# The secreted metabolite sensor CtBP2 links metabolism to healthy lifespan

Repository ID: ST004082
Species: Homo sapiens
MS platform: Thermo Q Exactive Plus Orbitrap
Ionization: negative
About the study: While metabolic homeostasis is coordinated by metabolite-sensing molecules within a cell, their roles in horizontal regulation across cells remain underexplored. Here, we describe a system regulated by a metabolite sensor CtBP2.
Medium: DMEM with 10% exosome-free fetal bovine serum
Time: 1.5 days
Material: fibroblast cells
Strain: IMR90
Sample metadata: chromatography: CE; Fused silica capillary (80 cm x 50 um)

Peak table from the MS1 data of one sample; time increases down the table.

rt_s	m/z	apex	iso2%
385	217.119	6.3e3	-
385	221.093	5.0e3	-
385	261.134	1.3e4	-
385	333.091	1.2e4	-
386	289.115	1.1e5	1
386	387.092	3.7e4	-
386	271.105	1.2e4	-
386	485.069	1.1e4	-
386	583.046	9.4e3	-
386	314.905	6.4e3	-
386	534.990	6.6e3	-
387	241.059	7.7e4	-
387	181.072	5.5e4	-
387	253.217	2.5e4	-
387	325.184	2.1e4	-
387	279.048	1.7e4	-
387	339.036	1.5e4	-
387	241.093	1.5e4	-
387	377.025	9.2e3	-
387	437.013	7.0e3	-
387	297.082	5.9e3	-
387	632.967	5.7e3	-
388	311.168	4.8e4	-
388	242.176	2.9e4	-
388	232.094	8.2e3	-
388	342.076	6.2e3	-
388	275.125	5.7e4	-
388	409.145	2.0e4	6
388	373.101	1.5e4	-
388	236.902	1.0e4	-
388	471.078	5.1e3	-
389	598.045	9.4e3	-
389	500.068	8.2e3	-
389	304.115	1.6e5	1
389	402.091	2.8e4	-
389	320.092	1.2e4	-
389	696.022	5.7e3	-
390	423.161	8.5e3	-
390	290.088	5.7e3	-
390	288.120	4.5e4	-
390	282.065	1.6e4	-
390	380.042	1.5e4	-
390	251.201	6.9e3	-
391	94.980	4.7e4	-
391	221.131	9.9e3	-
391	98.974	7.6e3	-
391	386.097	6.5e3	-
391	176.936	3.8e4	-
392	108.996	4.0e4	-
392	227.201	3.1e4	-
392	309.174	1.5e4	-
392	298.156	7.7e3	-
392	407.150	5.3e3	-
392	273.038	1.1e5	2
392	267.072	4.0e4	-
392	365.048	1.4e4	-
392	371.015	1.4e4	-
392	463.025	1.3e4	-
392	395.129	1.2e4	-
392	468.991	1.2e4	-
392	110.985	9.8e3	-
392	561.002	9.4e3	-
393	566.968	9.5e3	-
393	290.099	8.3e3	-
393	249.186	6.6e3	-
394	259.130	3.0e4	-
394	281.248	6.3e3	-
394	211.134	6.2e3	-
394	293.114	5.1e3	-
395	227.201	5.5e4	-
395	432.856	8.7e3	-
395	297.153	3.6e4	-
395	328.045	9.2e3	-
395	225.186	7.5e3	-
395	393.108	5.0e3	-
396	274.104	1.8e4	-
396	286.060	5.5e4	4
396	94.980	5.1e4	-
396	76.970	1.8e4	-
396	166.018	1.1e4	-
396	384.037	9.8e3	-
397	425.080	9.0e3	-
397	481.137	8.9e3	-
397	108.996	3.5e4	-
398	94.980	4.6e4	-
398	256.236	7.7e3	-
398	671.942	1.2e4	-
398	213.186	5.9e3	-
398	769.920	5.0e3	-
399	573.966	2.4e4	-
399	855.009	9.7e3	-
399	343.020	6.0e3	-
399	475.989	5.6e4	-
399	757.032	1.5e4	-
399	236.077	5.9e3	-
399	598.088	5.3e3	-
400	659.054	3.5e4	-
400	940.098	1.2e4	-
400	358.013	8.0e3	-
400	379.015	6.4e3	-
